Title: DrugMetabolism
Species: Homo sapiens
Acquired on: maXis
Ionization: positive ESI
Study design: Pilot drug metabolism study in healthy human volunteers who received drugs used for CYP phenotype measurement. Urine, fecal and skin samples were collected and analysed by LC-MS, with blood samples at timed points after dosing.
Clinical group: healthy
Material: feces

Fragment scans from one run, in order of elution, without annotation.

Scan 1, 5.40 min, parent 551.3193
ProductMz: 149.101; 157.014; 166.091; 207.117; 223.078; 267.080; 271.929; 333.224; 334.174; 347.238; 373.244; 399.146; 406.230; 436.138; 436.983; 480.275; 548.420; 548.630; 549.306; 549.378; 549.423; 551.321
Abund: 5.7; 6.0; 7.1; 5.7; 6.7; 7.9; 5.7; 5.7; 7.1; 6.7; 5.7; 5.5; 7.9; 6.9; 6.7; 7.1; 5.7; 8.6; 17.9; 6.7; 6.7; 100.0

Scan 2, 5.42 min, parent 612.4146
ProductMz: 81.064; 184.885; 213.127; 215.141; 230.210; 235.175; 253.262; 282.130; 283.266; 325.162; 367.203; 466.348; 547.046; 571.206; 577.377; 595.494; 597.479; 609.862; 609.915; 610.348; 610.397; 612.416
Abund: 7.2; 7.6; 9.2; 20.1; 13.2; 7.6; 12.8; 11.5; 16.1; 8.2; 8.2; 6.9; 7.9; 8.2; 7.2; 8.6; 12.2; 10.9; 10.2; 9.2; 18.4; 100.0

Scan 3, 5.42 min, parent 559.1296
ProductMz: 224.066; 229.140; 254.119; 270.199; 278.145; 303.011; 337.114; 355.065; 356.069; 357.068; 372.117; 373.096; 373.126; 374.105; 389.234; 430.083; 440.327; 505.127; 507.402; 527.281; 557.445; 559.132
Abund: 2.2; 1.8; 1.6; 2.0; 1.6; 2.3; 2.3; 2.8; 2.1; 4.8; 3.1; 4.5; 3.0; 2.8; 1.6; 1.6; 1.6; 2.6; 1.8; 1.8; 2.0; 100.0

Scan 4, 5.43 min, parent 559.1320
ProductMz: 80.943; 87.045; 153.132; 224.054; 225.037; 237.160; 253.194; 265.104; 267.153; 294.255; 298.131; 335.260; 343.033; 356.072; 357.075; 373.101; 431.087; 519.063; 521.565; 557.391; 557.466; 559.131
Abund: 2.1; 2.1; 1.9; 1.9; 3.7; 3.0; 1.9; 2.5; 4.6; 2.0; 2.4; 1.9; 1.9; 5.2; 5.5; 3.9; 2.0; 2.3; 2.1; 2.3; 2.5; 100.0

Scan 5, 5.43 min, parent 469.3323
ProductMz: 109.117; 161.135; 163.145; 187.037; 188.038; 215.179; 235.192; 237.177; 262.046; 295.054; 357.268; 358.274; 371.317; 378.229; 389.216; 425.834; 429.286; 449.363; 466.341; 467.274; 467.345; 469.330
Abund: 6.8; 4.2; 5.2; 44.5; 7.0; 4.2; 6.0; 7.2; 4.0; 4.6; 5.4; 4.2; 3.8; 3.6; 5.6; 3.8; 4.0; 3.6; 3.8; 5.2; 10.9; 100.0

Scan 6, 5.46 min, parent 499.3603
ProductMz: 95.078; 149.105; 197.039; 197.093; 213.099; 216.111; 229.046; 265.836; 267.023; 289.157; 347.030; 367.140; 411.221; 440.974; 447.429; 480.330; 484.415; 496.382; 497.282; 497.341; 497.376; 499.357
Abund: 5.4; 4.2; 4.2; 4.5; 4.9; 6.6; 8.5; 4.2; 8.5; 5.2; 6.4; 4.2; 4.2; 4.5; 6.6; 6.6; 5.4; 5.4; 22.6; 24.0; 23.8; 100.0

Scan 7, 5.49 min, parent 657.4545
ProductMz: 165.044; 177.105; 184.108; 198.036; 235.173; 267.164; 284.816; 308.016; 311.283; 325.795; 337.102; 338.110; 339.112; 341.195; 359.282; 589.635; 624.251; 654.429; 654.502; 655.439; 655.499; 657.455
Abund: 3.3; 3.1; 2.3; 2.4; 2.9; 3.1; 2.3; 3.3; 2.9; 2.4; 6.6; 3.8; 2.5; 3.1; 2.8; 2.8; 2.6; 2.5; 2.4; 3.4; 4.2; 100.0

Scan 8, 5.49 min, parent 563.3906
ProductMz: 139.113; 165.090; 207.097; 207.135; 208.140; 209.120; 247.236; 249.158; 251.142; 251.923; 265.247; 266.151; 267.157; 268.167; 298.139; 337.245; 529.420; 529.497; 560.400; 561.323; 561.413; 563.393
Abund: 9.1; 23.1; 12.9; 100.0; 24.3; 11.1; 9.4; 18.3; 12.3; 9.1; 27.4; 9.4; 46.6; 28.3; 51.4; 12.9; 9.1; 9.1; 28.6; 9.4; 40.3; 100.0

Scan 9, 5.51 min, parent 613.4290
ProductMz: 161.087; 193.873; 209.125; 217.149; 269.055; 271.107; 285.025; 297.083; 311.290; 333.145; 371.106; 428.355; 445.784; 446.978; 506.238; 508.300; 510.337; 562.072; 576.510; 611.383; 611.421; 613.429
Abund: 3.7; 3.3; 3.5; 2.4; 2.7; 2.8; 3.9; 3.4; 3.4; 3.0; 5.1; 2.6; 4.0; 2.5; 2.7; 4.0; 2.8; 3.3; 2.7; 5.4; 16.3; 100.0

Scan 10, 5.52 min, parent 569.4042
ProductMz: 121.100; 165.126; 173.125; 225.049; 246.039; 279.228; 282.286; 283.273; 285.194; 300.127; 327.346; 337.102; 467.141; 467.653; 528.383; 543.198; 555.415; 566.285; 566.416; 566.577; 567.452; 569.403
Abund: 3.9; 5.0; 8.2; 4.5; 3.7; 5.0; 3.9; 4.5; 5.2; 4.7; 5.2; 4.1; 4.1; 3.7; 6.3; 5.8; 4.3; 3.9; 4.7; 5.2; 9.0; 100.0

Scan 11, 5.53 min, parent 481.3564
ProductMz: 152.033; 155.104; 165.096; 172.012; 173.121; 190.046; 191.067; 192.138; 192.972; 235.109; 273.139; 280.923; 324.973; 339.256; 343.238; 414.347; 435.072; 437.071; 478.340; 479.360; 479.413; 481.355
Abund: 3.2; 4.2; 3.9; 4.8; 4.1; 3.3; 3.6; 3.6; 3.0; 3.0; 3.5; 5.0; 3.2; 4.4; 3.9; 3.2; 8.6; 4.8; 5.8; 17.1; 3.6; 100.0

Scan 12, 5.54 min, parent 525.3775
ProductMz: 77.035; 121.103; 124.117; 138.076; 225.068; 251.172; 267.271; 320.266; 341.305; 377.129; 390.718; 405.076; 407.292; 451.158; 508.438; 522.324; 522.370; 522.599; 523.272; 523.377; 523.597; 525.382
Abund: 8.4; 6.1; 5.1; 6.4; 6.1; 11.5; 5.9; 6.6; 5.9; 5.3; 6.1; 6.6; 5.3; 6.6; 5.3; 5.6; 7.6; 14.0; 7.1; 10.9; 5.3; 100.0

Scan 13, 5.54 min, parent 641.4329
ProductMz: 117.091; 137.127; 262.187; 273.189; 284.275; 297.086; 305.211; 309.195; 337.107; 355.254; 373.297; 379.938; 382.360; 391.308; 476.143; 485.347; 489.226; 546.151; 583.229; 638.687; 639.400; 641.442
Abund: 10.2; 7.6; 7.9; 8.3; 6.9; 8.3; 7.9; 8.6; 9.2; 6.9; 9.2; 6.9; 7.6; 10.2; 7.6; 8.6; 9.6; 9.6; 7.6; 9.6; 18.2; 100.0

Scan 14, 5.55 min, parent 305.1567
ProductMz: 91.050; 149.055; 163.154; 260.151; 262.899; 265.146; 280.902; 281.884; 284.107; 285.154; 303.151; 305.156
Abund: 6.6; 10.0; 7.2; 5.6; 14.1; 10.3; 5.0; 6.2; 6.2; 5.3; 7.5; 100.0

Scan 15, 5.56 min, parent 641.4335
ProductMz: 172.985; 175.135; 186.125; 201.151; 243.200; 272.805; 273.808; 274.260; 277.207; 293.211; 313.202; 325.221; 356.278; 366.154; 390.260; 391.321; 407.342; 584.034; 638.485; 638.610; 639.453; 641.434
Abund: 7.6; 13.5; 8.5; 6.8; 9.3; 6.2; 6.5; 7.0; 7.9; 8.5; 7.6; 6.5; 9.9; 6.8; 6.8; 8.7; 6.5; 7.6; 7.9; 9.3; 15.2; 100.0

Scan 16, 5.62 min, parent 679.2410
ProductMz: 187.046; 203.093; 279.171; 305.275; 327.141; 337.106; 337.241; 338.111; 353.286; 365.046; 365.136; 366.141; 367.131; 375.298; 404.277; 411.316; 418.399; 464.239; 675.375; 677.527
Abund: 3.6; 2.2; 2.2; 2.3; 3.4; 41.8; 2.3; 10.9; 3.1; 2.6; 100.0; 14.7; 3.3; 2.4; 2.4; 2.2; 2.1; 2.1; 2.7; 2.3

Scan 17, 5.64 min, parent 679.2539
ProductMz: 105.028; 203.024; 207.094; 209.118; 215.092; 241.203; 304.224; 337.108; 338.109; 351.186; 365.138; 366.139; 367.150; 379.315; 411.186; 432.250; 484.697; 639.027; 663.404; 670.385; 676.479; 677.469
Abund: 3.3; 3.9; 2.4; 3.5; 3.6; 2.5; 2.4; 53.6; 9.8; 2.6; 100.0; 25.9; 7.0; 2.5; 2.5; 3.3; 2.8; 2.8; 4.0; 3.4; 3.5; 3.8

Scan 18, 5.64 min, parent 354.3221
ProductMz: 75.023; 79.020; 95.015; 97.042; 99.059; 103.069; 111.043; 113.075; 118.076; 139.074; 164.152; 167.182; 173.133; 189.164; 313.289; 314.297; 331.305; 332.305; 333.311; 334.302; 349.312; 352.094
Abund: 8.1; 10.6; 10.0; 8.7; 6.5; 7.0; 7.0; 6.2; 7.0; 6.8; 6.5; 8.7; 6.2; 6.2; 34.7; 6.5; 100.0; 17.1; 10.8; 6.0; 7.0; 5.7

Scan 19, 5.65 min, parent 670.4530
ProductMz: 145.096; 186.119; 189.085; 280.146; 297.987; 337.103; 350.789; 378.803; 505.295; 518.016; 560.344; 565.034; 622.044; 640.507; 644.383; 667.454; 667.500; 667.576; 667.786; 667.988; 668.126; 670.458
Abund: 6.9; 9.4; 7.6; 9.1; 7.9; 13.3; 8.2; 7.3; 8.8; 7.9; 11.5; 9.7; 6.9; 7.6; 9.1; 30.8; 9.7; 7.6; 32.0; 11.5; 21.4; 100.0

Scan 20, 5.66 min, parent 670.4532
ProductMz: 175.105; 203.029; 207.182; 215.157; 243.033; 261.102; 266.048; 302.207; 357.276; 489.056; 504.897; 575.039; 618.488; 645.605; 666.671; 667.333; 667.434; 667.550; 667.997; 668.116; 668.526; 670.455
Abund: 4.4; 5.2; 4.9; 4.9; 4.0; 4.7; 4.7; 5.9; 5.9; 4.0; 6.2; 4.7; 4.0; 6.5; 4.0; 6.4; 7.2; 9.4; 9.9; 5.0; 4.5; 100.0

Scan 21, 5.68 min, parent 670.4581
ProductMz: 175.129; 194.119; 243.154; 332.194; 337.116; 338.095; 359.025; 447.022; 499.811; 505.327; 543.034; 561.331; 570.050; 663.150; 667.408; 667.456; 667.514; 667.780; 668.120; 668.457; 668.627; 670.453
Abund: 4.9; 5.3; 10.4; 5.1; 6.7; 5.5; 8.8; 8.6; 5.7; 5.3; 5.3; 6.3; 5.3; 5.1; 6.7; 15.3; 10.8; 10.4; 8.1; 8.3; 6.3; 100.0

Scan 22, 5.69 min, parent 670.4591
ProductMz: 157.112; 195.067; 289.138; 331.232; 337.109; 341.247; 347.264; 357.320; 357.801; 367.767; 377.829; 422.343; 477.124; 573.303; 660.466; 666.963; 667.345; 667.481; 668.028; 668.125; 668.515; 670.457
Abund: 7.1; 6.4; 6.9; 10.5; 10.5; 10.5; 6.9; 6.1; 7.4; 8.1; 6.4; 5.6; 6.9; 5.9; 7.6; 6.1; 5.9; 11.3; 6.6; 30.9; 11.0; 100.0

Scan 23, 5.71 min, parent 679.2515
ProductMz: 103.072; 105.017; 158.988; 162.072; 195.149; 221.118; 279.162; 325.133; 333.937; 337.106; 338.114; 364.685; 365.082; 365.138; 366.104; 366.142; 367.230; 368.143; 513.971; 566.983; 615.251; 675.441
Abund: 3.2; 2.5; 2.6; 2.6; 2.2; 2.6; 3.0; 2.4; 2.4; 43.0; 26.8; 2.3; 3.8; 100.0; 4.4; 22.9; 2.7; 3.8; 2.4; 2.6; 2.5; 2.7

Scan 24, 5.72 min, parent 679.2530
ProductMz: 117.958; 175.137; 223.128; 318.182; 337.105; 338.112; 365.087; 365.137; 366.137; 366.187; 367.144; 393.295; 424.234; 456.989; 481.281; 510.235; 518.954; 644.232; 660.380; 675.452; 677.408; 677.461
Abund: 2.0; 2.1; 2.2; 2.1; 51.2; 8.9; 2.8; 100.0; 16.8; 2.3; 5.5; 2.4; 3.4; 2.6; 2.1; 2.1; 2.1; 2.4; 2.3; 2.1; 2.7; 3.3

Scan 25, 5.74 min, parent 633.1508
ProductMz: 181.133; 223.062; 224.055; 225.057; 233.177; 244.168; 268.171; 299.079; 321.170; 337.107; 355.081; 356.070; 357.073; 371.087; 372.108; 373.101; 388.903; 447.116; 507.746; 630.381; 631.390; 633.151
Abund: 2.5; 5.2; 2.8; 3.2; 4.8; 2.3; 2.7; 6.6; 2.3; 2.6; 3.6; 5.2; 7.7; 2.3; 2.6; 14.4; 3.1; 2.7; 2.8; 2.4; 3.0; 100.0

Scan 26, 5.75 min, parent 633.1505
ProductMz: 109.087; 115.970; 117.089; 175.130; 197.157; 288.208; 303.020; 355.033; 355.065; 357.069; 358.081; 367.251; 371.077; 371.111; 372.106; 373.102; 411.308; 431.101; 630.269; 630.473; 631.471; 633.151
Abund: 3.3; 3.1; 5.0; 4.0; 3.0; 3.3; 3.0; 3.4; 6.4; 7.0; 4.3; 3.0; 3.0; 3.9; 5.7; 8.7; 3.3; 3.4; 3.5; 3.9; 4.4; 100.0

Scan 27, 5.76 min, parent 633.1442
ProductMz: 117.087; 137.110; 160.980; 204.161; 218.976; 225.053; 257.205; 267.998; 276.145; 301.063; 301.217; 319.224; 321.150; 364.821; 371.103; 372.112; 475.311; 515.140; 630.451; 630.911; 631.478; 633.152
Abund: 9.4; 9.4; 7.7; 9.7; 7.4; 8.3; 8.3; 14.7; 8.9; 19.5; 7.4; 10.6; 7.7; 8.0; 8.6; 19.5; 8.3; 11.5; 24.5; 7.7; 10.9; 100.0

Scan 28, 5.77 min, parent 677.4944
ProductMz: 117.091; 175.130; 177.107; 195.147; 204.159; 233.172; 252.187; 262.205; 291.222; 305.156; 315.233; 337.107; 338.108; 351.789; 365.137; 366.138; 587.282; 599.426; 642.650; 675.525; 675.787; 677.485
Abund: 7.1; 17.7; 3.8; 4.1; 7.5; 8.8; 3.6; 6.6; 7.4; 4.0; 3.6; 75.1; 9.7; 3.7; 100.0; 13.4; 4.0; 5.0; 4.0; 4.2; 5.7; 6.7

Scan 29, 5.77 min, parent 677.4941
ProductMz: 108.084; 115.074; 117.093; 162.903; 166.125; 175.132; 179.104; 204.153; 233.174; 262.196; 291.212; 308.247; 337.104; 351.222; 365.138; 366.133; 425.317; 543.290; 570.460; 675.395; 675.433; 677.493
Abund: 7.5; 3.9; 5.8; 3.5; 9.9; 10.4; 3.8; 8.3; 14.9; 4.0; 13.1; 3.6; 64.6; 3.9; 100.0; 9.3; 8.3; 3.6; 4.0; 5.8; 6.5; 4.3

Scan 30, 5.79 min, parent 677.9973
ProductMz: 99.078; 115.072; 117.087; 137.104; 166.133; 195.151; 204.157; 233.175; 234.191; 262.204; 263.159; 291.227; 309.185; 337.104; 338.104; 365.076; 365.139; 366.139; 367.142; 407.321; 672.950; 675.506
Abund: 4.6; 5.6; 5.8; 16.4; 3.5; 6.7; 6.2; 8.3; 4.4; 8.7; 3.7; 4.2; 4.0; 56.6; 15.2; 3.6; 100.0; 21.3; 4.3; 3.9; 4.4; 5.9
